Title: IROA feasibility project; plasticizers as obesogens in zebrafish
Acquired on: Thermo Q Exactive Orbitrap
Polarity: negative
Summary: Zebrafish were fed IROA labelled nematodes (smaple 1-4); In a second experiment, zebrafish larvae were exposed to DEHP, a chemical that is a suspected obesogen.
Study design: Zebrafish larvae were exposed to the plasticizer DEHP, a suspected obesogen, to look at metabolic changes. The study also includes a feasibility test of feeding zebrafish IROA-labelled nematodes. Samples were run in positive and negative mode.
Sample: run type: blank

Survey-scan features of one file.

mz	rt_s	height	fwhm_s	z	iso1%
408.787	4	3.1e5	1	-	-
138.907	4	3.1e5	1	-	-
262.858	4	2.7e5	1	-	-
334.862	4	2.6e5	1	-	-
189.931	4	2.1e5	1	-	-
178.978	4	2.1e5	1	-	-
196.895	4	1.9e5	1	-	-
298.835	4	1.9e5	1	-	-
306.867	4	1.8e5	1	-	-
121.029	4	1.8e5	1	-	-
137.024	4	1.8e5	1	-	-
145.942	4	1.7e5	1	-	-
316.802	4	1.6e5	1	-	-
482.790	4	1.4e5	1	-	-
148.919	4	1.4e5	1	-	-
476.775	4	1.3e5	1	-	-
376.850	4	1.3e5	1	-	-
404.845	4	1.3e5	1	-	-
335.861	4	1.3e5	1	-	-
147.939	4	1.3e5	1	-	-
203.937	4	1.2e5	1	-	-
152.978	4	1.2e5	1	-	-
318.798	4	1.0e5	1	-	-
388.873	4	1.0e5	1	-	-
194.924	4	9.3e4	1	-	-
83.024	5	6.3e5	2	-	-
96.969	5	3.7e5	35	-	-
84.008	5	2.3e5	2	-	-
141.030	5	2.0e5	2	-	-
111.020	5	1.6e5	1	-	-
125.036	5	1.6e5	1	-	-
113.035	5	1.6e5	4	-	-
114.019	5	1.3e5	1	-	-
99.019	5	1.1e5	5	-	-
123.020	5	1.1e5	2	-	-
152.047	5	1.1e5	1	-	-
116.035	5	1.1e5	1	-	-
98.024	5	9.3e4	2	-	-
88.003	5	8.9e5	4	-	-
232.902	5	3.4e5	1	1	6
188.913	5	3.1e5	1	-	-
130.014	5	1.9e5	7	-	-
103.003	5	1.8e5	10	-	-
144.923	5	1.5e5	1	-	-
178.884	5	1.4e5	1	-	-
173.926	5	1.1e5	1	-	-
160.918	5	8.9e4	1	-	-
129.936	5	8.8e4	1	-	-
322.898	5	1.5e5	1	-	-
89.075	5	1.1e5	1	-	-
171.910	5	1.0e5	2	-	-
197.807	6	1.1e5	4	-	-
164.927	6	2.1e5	15	-	-
195.810	6	1.1e5	3	-	-
102.956	7	1.7e5	16	-	-
92.025	7	1.0e5	2	-	-
92.025	7	1.2e5	1	-	-
146.946	8	8.6e4	18	-	-
92.025	8	1.4e5	1	-	-
88.899	8	9.6e4	2	-	-
103.014	8	8.9e4	34	-	-
89.075	8	1.4e5	2	-	-
100.004	9	7.0e5	34	-	-
85.004	10	4.8e5	6	-	-
92.025	10	1.4e5	2	-	-
72.992	10	3.8e5	34	1	4
118.015	10	1.7e5	28	-	-
84.990	10	1.0e5	6	-	-
132.030	11	9.9e4	20	-	-
88.899	12	8.8e4	2	-	-
89.075	12	1.2e5	3	-	-
89.076	13	9.2e4	3	-	-
92.025	14	1.2e5	6	-	-
88.965	14	1.2e5	6	-	-
89.075	17	1.1e5	2	-	-
88.965	17	1.3e5	6	-	-
89.075	19	1.5e5	1	-	-
88.899	20	1.3e5	1	-	-
85.004	20	4.4e5	41	-	-
88.003	22	2.6e5	47	-	-
186.965	24	9.0e4	33	-	-
89.075	26	1.6e5	2	-	-
88.899	26	1.4e5	2	-	-
89.009	26	1.3e5	8	-	-
89.075	30	1.2e5	1	-	-
88.899	33	1.0e5	3	-	-
89.075	33	1.4e5	2	-	-
176.961	34	3.0e5	3	1	2
178.978	34	1.1e6	3	1	3
202.941	34	9.5e5	3	1	4
206.972	34	2.4e5	3	-	-
88.901	34	1.1e5	2	-	-
150.983	34	2.3e5	3	-	-
256.955	34	8.8e4	3	-	-
162.839	35	1.2e5	4	-	-
160.842	35	1.4e5	4	-	-
168.836	35	1.4e5	3	-	-
152.978	35	4.2e5	3	1	3
218.946	35	3.3e5	31	1	5
170.834	35	2.1e5	3	1	7
172.940	35	2.1e5	31	1	3
222.947	35	1.5e5	3	-	-
216.929	35	1.1e5	32	-	-
306.926	36	6.7e5	32	1	7
146.961	36	2.9e5	34	-	-
150.962	36	2.1e5	3	-	-
178.957	36	1.5e5	3	-	-
158.979	36	1.1e5	3	-	-
262.935	36	2.6e5	31	1	7
146.939	36	2.4e5	3	-	-
232.902	36	1.8e5	3	1	4
188.913	36	1.6e5	4	-	-
322.898	36	9.7e4	3	1	6
88.966	37	1.2e5	5	-	-
242.943	38	2.7e5	5	1	6
164.957	38	1.3e5	4	-	-
102.956	39	3.0e5	3	-	-
378.919	39	1.2e5	3	1	7
316.947	39	1.2e6	2	1	6
314.933	39	7.8e5	2	1	7
84.990	39	4.8e5	3	-	-
290.935	39	4.6e5	2	1	8
446.902	39	2.6e5	2	1	10
520.909	39	2.4e5	2	1	9
450.907	39	1.7e5	2	-	-
588.894	39	1.5e5	2	-	-
402.913	39	1.2e5	2	-	-
448.891	39	1.1e5	2	-	-
518.895	39	1.1e5	2	1	17
172.970	39	9.5e4	4	-	-
112.985	39	1.0e7	3	1	2
200.965	39	5.5e6	4	1	5
110.970	39	2.6e6	4	1	2
156.975	39	2.5e6	3	1	4
248.960	39	2.0e6	2	1	5
180.972	39	1.3e6	2	1	5
246.944	39	1.2e6	2	1	5
384.936	39	6.2e5	2	1	7
452.921	39	4.2e5	2	1	9
224.963	39	3.9e5	2	1	6
334.924	39	3.0e5	2	-	-
268.953	39	2.8e5	3	1	9
128.981	39	2.3e5	4	-	-
358.921	39	2.2e5	2	1	7
382.921	39	2.1e5	2	1	8
380.903	39	1.7e5	2	1	5
648.876	39	1.6e5	2	1	17
238.931	39	1.4e5	2	-	-
340.938	39	1.2e5	3	-	-
308.914	39	1.0e5	4	-	-
312.942	39	1.3e6	3	1	8
424.920	39	7.1e5	3	1	10
228.959	39	4.9e5	4	1	6
536.897	39	3.1e5	2	1	13
332.921	39	9.8e4	2	-	-
264.934	39	9.3e4	2	-	-
262.919	39	9.1e4	2	-	-
310.930	39	1.4e5	3	-	-
104.954	39	1.1e5	3	-	-
216.939	39	1.0e5	3	-	-
128.959	39	9.8e4	2	-	-
240.928	40	1.5e5	8	-	-
146.946	40	1.4e5	5	-	-
88.899	40	1.1e5	4	-	-
89.075	40	1.5e5	2	-	-
208.937	41	1.1e5	3	-	-
220.939	41	8.2e5	3	1	7
96.960	41	4.6e5	3	-	-
140.986	42	2.0e5	3	-	-
298.916	42	2.2e5	2	1	13
203.983	44	1.5e5	4	-	-
204.980	44	6.3e5	3	1	5
132.995	44	5.4e5	3	1	3
105.017	44	3.8e5	2	-	-
190.998	44	2.0e5	2	-	-
104.020	44	1.8e5	2	-	-
203.998	44	1.7e5	3	1	10
131.998	44	1.5e5	3	-	-
190.002	44	1.4e5	2	-	-
176.005	44	1.0e5	2	-	-
202.998	45	8.5e5	2	-	-
202.002	45	6.1e5	2	-	-
204.994	45	2.1e5	3	1	4
247.004	45	2.1e5	2	1	10
246.008	45	2.1e5	2	-	-
177.002	45	2.0e5	2	-	-
201.005	45	1.9e5	2	-	-
114.984	45	1.4e5	3	-	-
214.014	45	1.1e5	2	-	-
232.974	46	2.1e5	5	1	7
89.075	46	1.3e5	1	-	-
88.899	46	1.0e5	1	-	-
278.980	46	8.7e4	5	-	-
89.075	49	1.4e5	2	-	-
88.899	49	1.1e5	2	-	-
89.075	52	1.3e5	3	-	-
88.901	52	1.0e5	2	-	-
88.965	58	1.5e5	7	-	-
89.011	59	1.2e5	5	-	-
89.075	60	1.6e5	2	-	-
88.899	60	1.4e5	2	-	-
89.009	62	1.5e5	11	-	-
89.075	65	1.5e5	2	-	-
89.075	69	1.5e5	2	-	-
88.901	69	1.3e5	3	-	-
88.966	70	1.5e5	8	-	-
89.991	70	7.0e5	68	-	-
89.075	72	1.1e5	2	-	-
88.899	72	1.2e5	1	-	-
88.901	72	9.1e4	2	-	-
89.024	73	1.2e5	4	-	-
89.075	73	1.3e5	2	-	-
88.901	74	8.8e4	3	-	-
88.965	75	1.5e5	9	-	-
103.003	75	9.3e4	14	-	-
88.003	76	2.3e5	39	-	-
130.014	76	8.8e4	12	-	-
89.075	77	1.2e5	3	-	-
89.991	79	6.9e5	13	-	-
85.004	80	4.7e5	90	-	-
89.076	81	1.1e5	2	-	-
89.075	84	1.5e5	1	-	-
88.901	84	9.2e4	1	-	-
89.991	86	7.1e5	1	-	-
89.075	89	1.9e5	2	-	-
88.899	90	1.5e5	2	-	-
88.901	90	1.1e5	2	-	-
89.074	92	1.1e5	2	-	-
89.011	93	1.2e5	6	-	-
88.901	94	1.4e5	1	-	-
89.076	96	9.9e4	1	-	-
88.965	97	1.7e5	12	-	-
89.074	97	1.7e5	1	-	-
88.899	97	1.4e5	1	-	-
88.983	104	2.3e5	1	-	-
89.074	104	1.7e5	1	-	-
88.899	104	1.4e5	2	-	-
88.966	108	1.7e5	2	-	-
89.011	108	1.5e5	3	-	-
89.075	111	1.6e5	3	-	-
88.899	111	1.3e5	1	-	-
88.899	114	1.2e5	2	-	-
89.075	114	2.2e5	2	-	-
88.901	114	1.7e5	1	-	-
89.076	115	1.2e5	2	-	-
89.076	118	8.8e4	1	-	-
88.965	119	1.7e5	6	-	-
89.075	119	1.8e5	1	-	-
89.075	121	1.6e5	1	-	-
88.901	121	9.0e4	2	-	-
88.899	121	1.5e5	2	-	-
89.075	124	1.7e5	2	-	-
88.901	125	1.5e5	1	-	-
88.966	126	1.6e5	7	-	-
89.075	127	1.2e5	1	-	-
88.899	127	1.2e5	2	-	-
89.075	132	2.1e5	2	-	-
89.991	132	7.9e5	49	-	-
88.899	132	1.8e5	2	-	-
88.899	134	1.2e5	1	-	-
89.075	135	1.4e5	2	-	-
89.011	136	1.3e5	3	-	-
89.075	137	1.6e5	2	-	-
88.901	137	8.6e4	2	-	-
88.965	138	1.7e5	13	-	-
88.899	141	1.7e5	2	-	-
89.009	142	1.8e5	17	-	-
88.965	143	1.7e5	5	-	-
88.899	146	1.7e5	2	-	-
89.075	148	2.3e5	2	-	-
89.011	151	1.1e5	2	-	-
88.965	153	1.7e5	11	-	-
88.899	154	1.4e5	2	-	-
306.926	155	6.4e5	328	-	-
89.075	156	1.8e5	1	-	-
88.901	156	1.1e5	2	-	-
89.010	157	1.8e5	21	-	-
88.966	158	1.4e5	2	-	-
89.075	159	1.8e5	2	-	-
89.075	160	1.5e5	1	-	-
88.899	161	1.3e5	1	-	-
72.992	162	1.8e5	3	-	-
89.075	167	1.8e5	1	-	-
88.899	167	1.7e5	2	-	-
72.992	168	1.8e5	7	-	-
220.939	170	3.9e5	325	-	-
88.899	170	1.8e5	4	-	-
89.075	171	2.1e5	3	-	-
176.936	172	1.0e5	366	-	-
89.076	173	9.2e4	2	-	-
72.992	174	1.7e5	3	-	-
88.901	175	8.7e4	3	-	-
89.075	175	1.7e5	1	-	-
89.075	177	1.3e5	1	-	-
88.901	182	9.2e4	3	-	-
88.965	182	1.6e5	6	-	-
89.075	183	1.7e5	2	-	-
72.992	184	1.9e5	10	-	-
88.965	184	1.5e5	3	-	-
88.899	185	1.3e5	3	-	-
89.075	186	2.2e5	2	-	-
88.901	186	1.2e5	2	-	-
72.992	187	1.8e5	15	-	-
88.965	187	1.6e5	7	-	-
89.991	187	8.3e5	130	-	-
89.075	188	2.3e5	3	-	-
88.899	189	1.6e5	3	-	-
89.075	191	1.5e5	1	-	-
88.899	191	1.4e5	2	-	-
89.010	195	1.7e5	19	-	-
89.075	195	1.6e5	1	-	-
88.965	197	1.7e5	6	-	-
88.901	197	1.3e5	1	-	-
90.992	197	3.2e5	50	-	-
88.899	199	1.1e5	1	-	-
186.965	202	1.0e5	309	-	-
88.965	202	1.6e5	3	-	-
72.992	206	1.7e5	18	-	-
88.899	208	1.2e5	1	-	-
89.075	209	1.5e5	2	-	-
88.899	209	1.3e5	1	-	-
88.965	213	1.7e5	14	-	-
89.076	214	8.6e4	1	-	-
89.010	215	1.6e5	2	-	-
89.074	218	1.4e5	1	-	-
72.992	221	1.7e5	8	-	-
89.075	222	1.7e5	1	-	-
88.899	222	1.5e5	2	-	-
88.901	223	9.4e4	2	-	-
89.076	223	1.4e5	2	-	-
89.010	226	1.6e5	9	-	-
89.075	226	1.5e5	3	-	-
88.899	226	1.4e5	1	-	-
88.965	230	1.6e5	6	-	-
218.946	231	2.8e5	372	-	-
89.075	231	1.3e5	4	-	-
72.992	232	1.9e5	23	-	-
90.992	233	3.4e5	44	-	-
88.966	234	1.7e5	2	-	-
88.966	236	1.4e5	1	-	-
89.075	237	1.5e5	1	-	-
89.074	239	1.1e5	1	-	-
178.984	239	1.3e5	311	-	-
89.010	242	1.7e5	5	-	-
89.075	242	1.9e5	1	-	-
88.901	242	1.2e5	1	-	-
89.074	244	1.8e5	2	-	-
88.965	245	1.7e5	9	-	-
88.899	245	1.4e5	2	-	-
89.075	247	1.3e5	1	-	-
72.992	248	1.7e5	1	-	-
72.992	249	1.6e5	2	-	-
72.992	251	1.7e5	25	-	-
89.009	255	1.7e5	12	-	-
89.075	255	2.2e5	2	-	-
88.899	255	1.9e5	1	-	-
88.901	256	1.0e5	3	-	-
88.965	257	1.6e5	5	-	-
88.901	259	8.9e4	1	-	-
89.075	261	1.1e5	3	-	-
172.940	263	1.8e5	351	-	-
88.902	263	9.5e4	1	-	-
89.074	265	1.4e5	2	-	-
88.899	266	1.3e5	2	-	-
88.965	267	1.7e5	7	-	-
117.986	268	1.4e5	313	-	-
89.075	270	1.4e5	1	-	-
88.901	270	8.7e4	2	-	-
88.965	272	1.7e5	8	-	-
89.011	273	1.4e5	2	-	-
100.988	273	9.0e4	3	-	-
262.935	274	2.6e5	336	-	-
89.075	274	1.8e5	2	-	-
88.899	275	1.2e5	2	-	-
72.992	276	1.6e5	10	-	-
418.904	278	1.2e5	319	-	-
89.075	282	1.8e5	2	-	-
88.899	282	1.3e5	2	-	-
89.076	282	1.1e5	1	-	-
89.010	284	1.7e5	3	-	-
89.075	284	1.3e5	1	-	-
88.901	284	1.2e5	1	-	-
89.075	285	1.8e5	1	-	-
88.899	285	1.4e5	2	-	-
88.965	286	1.8e5	3	-	-
72.992	287	1.7e5	10	-	-
88.966	289	1.7e5	3	-	-
89.075	292	2.3e5	2	-	-
88.901	292	1.0e5	3	-	-
88.899	293	1.8e5	1	-	-
88.965	293	1.6e5	4	-	-
216.929	294	1.1e5	326	-	-
72.992	296	1.6e5	2	-	-
88.901	296	1.0e5	1	-	-
88.965	298	1.7e5	3	-	-
72.992	298	1.6e5	2	-	-
90.992	299	3.2e5	9	-	-
89.075	302	1.8e5	1	-	-
88.899	302	1.6e5	2	-	-
198.936	305	1.4e5	443	-	-
